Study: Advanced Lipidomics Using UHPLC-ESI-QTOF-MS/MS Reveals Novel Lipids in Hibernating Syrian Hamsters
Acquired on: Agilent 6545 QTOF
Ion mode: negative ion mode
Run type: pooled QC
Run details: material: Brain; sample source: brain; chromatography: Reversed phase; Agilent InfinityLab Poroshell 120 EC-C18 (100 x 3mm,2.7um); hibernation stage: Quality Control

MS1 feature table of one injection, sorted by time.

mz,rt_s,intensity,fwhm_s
147.003,684,1.0e3,13
858.556,684,3.3e3,10
764.558,684,2.5e3,6
1148.618,684,2.2e3,5
757.498,684,1.5e3,5
860.568,684,1.1e3,11
924.591,684,1.0e3,6
151.995,684,8.5e2,5
1582.199,684,7.7e2,2
1066.615,685,6.1e3,5
127.054,685,5.7e3,28
843.657,685,5.2e3,5
925.658,685,1.6e3,5
861.483,685,1.6e3,4
879.568,685,9.1e2,8
918.583,685,8.4e2,5
1000.590,685,7.9e2,3
960.568,685,7.8e2,6
943.486,685,7.5e2,4
894.630,685,1.9e3,10
1042.637,685,8.7e2,5
938.653,686,4.9e3,5
978.641,686,2.4e3,7
905.584,686,1.4e3,18
1060.642,686,1.3e3,6
299.258,686,1.2e3,33
1021.659,686,9.0e2,4
156.942,686,8.4e2,11
1190.608,686,7.5e2,4
910.623,686,2.3e3,4
341.268,686,9.2e2,31
515.446,686,7.9e2,6
667.598,687,3.7e3,9
898.646,687,1.4e3,8
1046.672,687,1.4e3,4
888.652,687,1.0e3,5
1068.646,687,9.8e2,3
1608.213,687,7.5e2,4
885.641,687,5.6e3,4
936.638,687,2.1e3,5
803.579,687,1.4e3,6
482.316,687,1.4e3,7
987.587,687,7.5e2,11
964.669,688,4.5e3,5
823.581,688,2.5e3,10
908.660,688,1.5e3,3
905.649,688,1.4e3,5
888.503,688,7.6e2,8
661.521,688,2.1e3,5
950.606,688,1.3e3,10
914.604,688,9.5e2,4
955.622,688,7.8e2,4
818.615,689,5.2e3,5
677.491,689,2.4e3,5
802.573,689,2.0e3,5
656.581,689,1.8e3,5
886.578,689,1.0e3,14
679.490,689,9.9e2,3
916.626,689,9.2e2,6
868.612,689,4.1e3,4
850.557,689,1.4e3,5
303.232,689,1.2e3,19
1026.604,689,1.0e3,10
932.605,689,8.8e2,3
525.467,690,2.3e3,5
773.584,690,1.4e3,7
405.285,690,1.1e3,18
839.635,690,9.6e2,5
884.578,690,8.5e2,5
783.514,690,1.7e3,9
866.650,690,1.1e3,5
907.581,690,8.6e2,7
824.578,691,2.1e3,10
922.658,691,2.1e3,5
988.636,691,2.0e3,5
1582.176,691,1.9e3,4
772.585,691,1.6e3,5
383.173,691,1.1e3,9
677.570,691,8.9e2,2
223.081,691,8.8e2,6
636.555,691,8.2e2,3
101.060,691,8.2e2,15
800.544,691,7.7e2,4
675.568,691,7.6e2,4
880.548,691,7.6e2,5
718.538,691,5.2e3,4
1634.229,691,2.9e3,5
932.644,691,2.3e3,4
874.822,691,9.0e2,3
958.575,692,4.8e3,5
822.579,692,4.6e3,5
904.581,692,2.5e3,8
850.600,692,2.1e3,8
1040.579,692,1.5e3,5
199.169,692,1.0e3,38
205.159,692,9.4e2,17
306.217,692,8.4e2,16
944.601,692,1.4e3,7
871.621,692,9.8e2,13
420.303,692,8.4e2,13
865.517,692,7.5e2,9
788.557,693,3.7e3,3
931.627,693,3.0e3,8
902.598,693,1.4e3,4
986.584,693,1.2e3,8
683.525,693,9.6e2,6
879.548,693,9.3e2,6
194.081,693,8.1e2,16
1174.633,693,2.5e3,10
878.636,693,2.5e3,3
1013.630,693,1.3e3,8
887.499,693,1.3e3,10
145.049,693,8.5e2,2
1032.608,693,7.8e2,7
790.580,694,1.8e3,3
212.062,694,9.7e2,13
270.251,694,8.1e2,19
969.502,694,7.9e2,9
718.589,694,7.5e2,9
870.673,694,2.3e3,3
951.676,694,1.1e3,5
900.580,694,1.0e3,5
171.138,694,9.3e2,35
110.991,694,9.2e2,17
799.594,695,3.1e3,4
1036.642,695,2.9e3,5
519.278,695,2.0e3,26
854.633,695,1.6e3,7
1118.644,695,1.3e3,7
242.175,695,1.0e3,46
730.559,695,8.1e2,3
864.572,695,4.9e3,19
914.653,695,4.4e3,5
679.558,695,1.4e3,3
102.964,695,8.9e2,10
869.672,696,3.7e3,3
886.623,696,3.5e3,4
713.535,696,1.2e3,3
253.081,696,1.2e3,41
1518.190,696,9.8e2,2
466.308,696,5.9e3,37
751.549,696,5.0e3,4
990.562,696,4.1e3,4
829.562,696,3.2e3,3
1072.566,696,1.9e3,4
932.608,696,1.5e3,6
802.513,696,1.3e3,5
185.081,696,1.1e3,18
996.655,696,1.1e3,3
666.295,696,9.7e2,2
830.533,696,9.6e2,4
912.638,697,4.3e3,4
796.554,697,2.2e3,3
1022.672,697,1.4e3,9
1544.206,697,1.4e3,2
972.641,697,6.2e3,3
940.669,697,4.7e3,4
958.626,697,1.7e3,8
930.596,697,1.6e3,6
1054.644,697,1.1e3,2
962.652,697,9.4e2,2
1044.653,697,9.3e2,3
127.075,697,9.0e2,20
920.643,698,4.6e3,4
566.550,698,4.0e3,4
884.664,698,2.6e3,5
681.534,698,2.6e3,15
852.644,698,2.5e3,4
938.601,698,1.9e3,4
864.652,698,1.6e3,4
1022.567,698,1.0e3,3
858.562,698,6.2e3,4
680.544,698,5.7e3,4
602.527,698,3.5e3,4
737.592,698,3.3e3,14
916.567,698,3.2e3,7
948.673,698,3.0e3,4
1016.578,698,2.5e3,5
940.566,698,2.2e3,4
966.633,698,2.0e3,4
709.560,698,1.6e3,9
878.568,698,1.3e3,5
906.677,698,1.3e3,3
998.567,698,1.3e3,6
1030.672,698,1.1e3,3
520.351,698,9.6e2,10
288.029,698,7.7e2,18
898.624,699,3.0e3,3
470.302,699,2.4e3,13
1556.205,699,1.1e3,2
945.613,699,1.0e3,2
868.001,699,1.0e3,33
923.657,699,8.8e2,3
213.185,699,8.5e2,21
896.659,699,5.1e3,3
970.629,699,4.3e3,3
682.597,699,1.7e3,3
487.254,699,1.5e3,20
895.658,699,1.3e3,3
1094.917,699,1.2e3,2
1098.581,699,1.2e3,4
485.258,699,9.7e2,9
1102.851,699,9.3e2,2
475.320,699,7.5e2,23
1034.672,700,4.0e3,3
1056.653,700,2.9e3,3
865.575,700,2.7e3,19
974.649,700,2.7e3,5
383.315,700,1.9e3,39
903.620,700,1.6e3,4
892.571,700,1.5e3,3
938.706,700,1.5e3,3
1028.578,700,1.5e3,17
1008.656,700,1.3e3,3
594.545,700,1.2e3,3
1088.836,700,1.1e3,2
1138.658,700,1.0e3,2
437.434,700,9.7e2,3
270.251,700,8.7e2,3
855.580,700,5.0e3,4
946.575,700,2.4e3,18
824.614,700,2.1e3,3
883.611,700,1.4e3,3
355.284,700,1.1e3,19
807.593,700,1.1e3,2
102.931,700,9.0e2,6
412.277,700,8.0e2,20
702.602,701,6.3e3,4
764.559,701,4.5e3,3
822.563,701,3.2e3,4
708.614,701,2.6e3,3
705.575,701,2.2e3,5
426.365,701,1.4e3,23
394.316,701,1.2e3,16
121.029,701,9.8e2,11
304.046,701,9.7e2,10
395.313,701,4.1e3,13
521.274,701,3.5e3,17
901.662,701,2.7e3,5
499.274,701,2.0e3,30
639.520,701,2.0e3,5
880.648,701,1.7e3,12
920.558,701,1.7e3,21
429.013,701,1.5e3,11
877.576,701,1.3e3,2
472.278,701,8.7e2,4
1002.560,701,7.7e2,4
670.597,702,5.1e3,4
158.974,702,1.8e3,10
369.300,702,1.8e3,47
724.578,702,1.7e3,12
983.664,702,1.5e3,3
938.655,702,1.3e3,3
906.664,702,1.2e3,3
646.552,702,1.1e3,3
958.573,702,1.1e3,3
838.556,702,3.8e3,23
425.362,702,3.7e3,30
297.278,702,2.0e3,28
699.587,702,1.9e3,5
673.571,702,1.8e3,4
927.674,702,1.6e3,5
902.590,702,1.4e3,3
419.238,702,1.2e3,9
214.058,702,1.1e3,25
706.576,702,9.1e2,4
884.683,703,6.0e3,3
827.623,703,5.9e3,5
887.656,703,5.0e3,4
269.247,703,4.2e3,398
871.632,703,3.8e3,2
578.551,703,3.6e3,3
863.683,703,3.4e3,4
916.618,703,3.2e3,4
397.331,703,3.1e3,26
888.588,703,2.7e3,5
593.019,703,2.1e3,7
966.684,703,2.0e3,4
501.270,703,1.3e3,22
116.972,703,1.1e3,10
383.351,703,1.1e3,21
945.687,703,1.1e3,2
862.821,703,1.1e3,2
738.534,703,1.1e3,2
529.272,703,9.9e2,7
889.695,703,2.4e3,4
830.596,703,1.9e3,3
457.275,703,1.8e3,12
942.632,703,1.6e3,2
447.269,703,1.6e3,13
655.562,703,1.3e3,5
696.612,703,1.3e3,7
522.276,703,1.3e3,15
518.383,703,1.2e3,4
1002.645,703,1.2e3,2
1006.676,703,1.1e3,2
489.251,703,1.1e3,16
555.348,703,1.1e3,12
676.545,703,1.0e3,5
675.020,703,9.9e2,3
461.334,703,9.2e2,27
652.587,704,6.0e3,6
782.650,704,5.3e3,3
703.570,704,3.6e3,8
441.261,704,3.5e3,15
924.672,704,3.3e3,3
282.251,704,3.0e3,400
347.010,704,3.0e3,8
482.298,704,2.7e3,14
411.346,704,2.6e3,25
919.624,704,1.4e3,5
836.558,704,1.3e3,3
396.315,704,1.3e3,14
914.605,704,1.1e3,2
143.991,704,9.5e2,4
520.351,704,9.1e2,5
221.153,704,9.0e2,6
983.995,704,8.9e2,13
387.025,704,5.3e3,11
918.668,704,4.2e3,3
974.655,704,3.3e3,3
511.016,704,2.9e3,7
934.664,704,2.8e3,3
659.480,704,2.7e3,3
608.561,704,2.6e3,4
582.368,704,2.5e3,8
223.020,704,2.4e3,12
471.280,704,2.2e3,9
671.557,704,2.0e3,3
668.583,704,2.0e3,3
312.297,704,1.6e3,37
881.650,704,1.1e3,10
628.577,704,9.5e2,2
213.185,704,8.5e2,3
796.584,705,6.2e3,5
305.022,705,4.4e3,11
455.277,705,3.5e3,13
469.027,705,3.1e3,10
968.596,705,2.8e3,5
325.310,705,2.4e3,38
878.584,705,1.9e3,13
601.342,705,1.7e3,38
1050.598,705,1.7e3,3
665.534,705,1.4e3,6
139.022,705,1.4e3,29
694.597,705,1.2e3,6
232.170,705,1.0e3,9
445.255,705,8.3e2,9
411.383,705,8.0e2,19
213.057,705,5.8e3,43
793.559,705,5.6e3,3
723.577,705,2.8e3,33
519.349,705,2.3e3,21
871.576,705,2.2e3,3
766.573,705,2.0e3,6
483.303,705,1.3e3,15
700.481,705,1.3e3,24
757.582,705,1.3e3,2
697.570,705,1.2e3,4
917.567,705,1.1e3,2
393.170,705,8.6e2,8
899.604,706,1.4e3,3
634.576,706,1.3e3,2
715.550,706,1.2e3,2
407.186,706,1.1e3,17
421.202,706,7.9e2,4
794.650,706,5.8e3,3
836.534,706,3.6e3,3
828.653,706,3.0e3,3
936.674,706,2.2e3,3
833.629,706,2.0e3,3
628.320,706,1.5e3,3
710.323,706,1.5e3,3
119.923,706,1.4e3,12
792.325,706,1.2e3,3
808.588,706,1.1e3,8
814.307,706,1.1e3,3
366.269,706,9.4e2,3
1040.560,706,7.5e2,2
1106.586,707,5.6e3,4
904.653,707,3.9e3,3
863.554,707,3.8e3,4
887.699,707,3.6e3,3
685.496,707,3.0e3,4
1188.588,707,2.0e3,3
884.577,707,1.9e3,2
1558.156,707,1.9e3,2
568.298,707,1.9e3,3
565.438,707,1.9e3,3
732.304,707,1.8e3,4
783.597,707,1.6e3,5
678.601,707,1.6e3,4
1580.138,707,1.5e3,2
958.567,707,1.5e3,3
926.615,707,1.1e3,2
1000.540,707,1.1e3,2
1230.576,707,1.0e3,2
877.566,707,9.0e2,2
546.316,707,8.9e2,2
650.301,707,3.6e3,4
